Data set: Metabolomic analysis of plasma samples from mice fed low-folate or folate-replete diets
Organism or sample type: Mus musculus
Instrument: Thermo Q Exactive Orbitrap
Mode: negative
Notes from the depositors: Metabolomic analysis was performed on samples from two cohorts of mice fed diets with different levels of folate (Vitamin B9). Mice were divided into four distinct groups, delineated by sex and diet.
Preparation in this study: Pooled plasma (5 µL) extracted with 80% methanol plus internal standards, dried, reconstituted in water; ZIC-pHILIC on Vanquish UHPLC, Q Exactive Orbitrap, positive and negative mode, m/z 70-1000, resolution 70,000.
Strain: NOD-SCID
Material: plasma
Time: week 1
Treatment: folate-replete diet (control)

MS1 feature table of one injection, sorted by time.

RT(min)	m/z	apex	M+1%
4.90	220.976	5.2e4	-
4.90	164.003	4.5e4	-
4.92	94.982	6.7e4	-
4.92	709.378	4.0e4	-
4.94	265.044	9.6e4	-
4.96	425.014	1.5e5	-
4.96	244.066	7.9e4	-
4.96	169.062	4.7e4	-
4.96	424.018	4.2e4	-
4.98	123.902	5.2e5	-
4.98	279.039	1.8e5	-
4.98	166.079	6.2e4	-
4.98	383.077	4.0e4	-
5.00	418.169	3.5e5	11
5.00	351.133	2.3e5	19
5.00	306.058	1.0e5	-
5.00	495.118	7.3e4	-
5.00	281.036	6.9e4	-
5.00	164.127	5.6e4	-
5.00	166.011	4.6e4	-
5.02	327.024	3.9e5	11
5.02	84.951	2.0e5	-
5.02	339.039	7.2e4	-
5.02	189.004	5.1e4	-
5.02	454.151	4.5e4	-
5.02	502.992	4.5e4	-
5.02	253.005	4.0e4	-
5.02	261.150	3.9e4	-
5.04	410.088	2.0e5	-
5.04	214.092	4.6e4	-
5.06	156.076	2.6e5	-
5.06	361.161	1.6e5	-
5.06	165.069	8.2e4	-
5.06	375.160	7.9e4	-
5.06	329.040	7.2e4	-
5.06	176.104	3.9e4	-
5.08	425.121	2.5e5	23
5.08	164.079	9.6e4	-
5.08	204.064	9.3e4	-
5.08	144.067	4.5e4	-
5.08	167.018	4.3e4	-
5.08	433.107	4.0e4	-
5.10	410.158	3.3e5	22
5.10	348.065	2.6e5	-
5.10	130.051	1.8e5	-
5.10	420.185	1.4e5	-
5.10	363.002	5.5e4	-
5.10	497.134	5.0e4	-
5.10	164.017	4.4e4	-
5.10	340.034	4.0e4	-
5.10	416.015	3.8e4	-
5.10	210.114	3.8e4	-
5.10	159.030	3.8e4	-
5.12	175.025	8.5e4	-
5.12	427.030	6.4e4	-
5.12	166.011	4.6e4	-
5.12	392.139	3.8e4	-
5.14	427.137	9.9e4	-
5.14	210.045	5.8e4	-
5.14	435.123	4.0e4	-
5.14	221.082	3.8e4	-
5.16	264.001	2.1e5	-
5.16	135.045	1.9e5	-
5.16	163.040	1.6e5	-
5.16	84.009	9.0e4	-
5.16	190.073	5.8e4	-
5.16	371.188	4.0e4	-
5.16	119.050	4.0e4	-
5.16	412.104	3.7e4	-
5.18	174.041	1.1e5	-
5.18	267.060	1.0e5	-
5.18	216.088	4.2e4	-
5.18	229.072	3.8e4	-
5.20	355.017	1.5e5	-
5.20	113.036	4.1e4	-
5.22	91.040	2.8e5	-
5.22	281.055	4.2e4	-
5.24	135.066	4.9e4	-
5.30	198.025	6.4e4	-
5.30	123.045	4.1e4	-
5.34	326.125	8.0e4	-
5.34	244.119	7.0e4	-
5.34	116.040	5.0e4	-
5.36	117.037	1.6e5	-
5.36	142.051	1.6e5	-
5.36	269.067	7.5e4	-
5.36	132.996	6.2e4	-
5.36	172.062	4.2e4	-
5.38	232.925	2.4e5	-
5.38	173.958	1.1e5	-
5.38	174.955	7.5e4	-
5.38	150.023	5.7e4	-
5.38	292.892	5.2e4	-
5.38	208.935	5.0e4	-
5.40	226.084	1.6e5	-
5.40	220.977	1.5e5	-
5.40	135.032	1.2e5	-
5.40	411.091	6.6e4	-
5.40	467.142	5.1e4	-
5.40	385.697	5.1e4	-
5.40	195.014	4.5e4	-
5.40	156.944	4.3e4	-
5.44	282.110	7.1e4	-
5.46	133.051	1.2e5	-
5.46	253.120	1.2e5	-
5.46	110.025	9.0e4	-
5.46	222.992	7.3e4	-
5.48	137.105	4.3e5	-
5.48	263.023	1.8e5	9
5.48	383.699	6.2e4	-
5.48	358.881	6.0e4	-
5.50	156.031	5.2e4	-
5.50	233.925	4.0e4	-
5.50	162.960	3.9e4	-
5.52	194.940	5.4e4	-
5.52	396.866	5.3e4	-
5.52	343.064	5.1e4	-
5.52	320.896	4.1e4	-
5.54	139.007	4.8e5	-
5.56	239.140	1.6e5	-
5.56	180.034	1.0e5	-
5.56	140.072	6.0e4	-
5.56	884.544	4.2e4	-
5.56	459.295	3.9e4	-
5.58	160.062	4.0e5	-
5.58	317.052	1.7e5	22
5.58	115.020	1.3e5	-
5.58	265.148	1.2e5	-
5.58	381.043	1.1e5	-
5.58	200.062	1.0e5	-
5.58	428.289	9.7e4	-
5.58	218.829	5.0e4	-
5.58	316.727	4.4e4	-
5.58	461.161	4.2e4	-
5.59	304.053	3.3e5	-
5.59	136.863	3.1e5	-
5.59	292.141	1.9e5	-
5.59	144.046	9.7e4	-
5.59	301.768	6.9e4	-
5.59	116.035	6.7e4	-
5.59	207.866	5.8e4	-
5.59	172.098	5.7e4	-
5.59	269.103	5.1e4	-
5.59	191.020	4.7e4	-
5.59	260.918	4.7e4	-
5.59	317.149	4.6e4	-
5.59	159.067	4.2e4	-
5.61	189.058	3.7e5	-
5.61	103.015	3.0e5	-
5.61	216.831	2.9e5	-
5.61	465.305	2.9e5	36
5.61	169.099	2.6e5	-
5.61	198.955	1.8e5	-
5.61	312.732	1.5e5	-
5.61	207.078	1.3e5	-
5.61	188.061	1.1e5	-
5.61	314.729	1.0e5	-
5.61	231.069	9.2e4	-
5.61	130.931	8.6e4	-
5.61	857.525	8.0e4	76
5.61	103.999	7.3e4	-
5.61	284.126	6.6e4	-
5.61	122.968	6.6e4	-
5.61	883.540	6.5e4	-
5.61	96.985	5.2e4	-
5.61	350.950	4.8e4	-
5.61	199.073	4.6e4	-
5.61	184.062	4.3e4	-
5.63	125.900	2.9e5	-
5.63	146.061	8.4e4	-
5.63	325.185	8.3e4	-
5.63	310.130	6.8e4	-
5.65	130.082	2.1e5	-
5.65	130.048	1.2e5	-
5.65	230.053	1.1e5	-
5.65	337.899	8.6e4	-
5.65	114.902	6.5e4	-
5.65	239.093	5.3e4	-
5.65	161.065	4.5e4	-
5.67	225.796	4.7e5	-
5.67	116.935	4.5e5	-
5.67	289.986	3.0e5	-
5.67	130.093	2.6e5	-
5.67	231.049	1.7e5	-
5.67	130.091	1.3e5	-
5.67	89.012	1.2e5	-
5.67	174.041	1.2e5	-
5.67	252.965	1.1e5	-
5.67	260.083	9.4e4	-
5.67	303.766	9.1e4	-
5.67	305.764	8.0e4	-
5.67	386.183	6.8e4	-
5.69	125.900	2.8e5	-
5.69	826.073	2.7e5	76
5.69	330.943	1.1e5	-
5.69	219.993	9.7e4	-
5.69	335.903	9.3e4	-
5.69	237.005	9.2e4	-
5.69	170.080	8.8e4	-
5.71	89.020	3.3e5	-
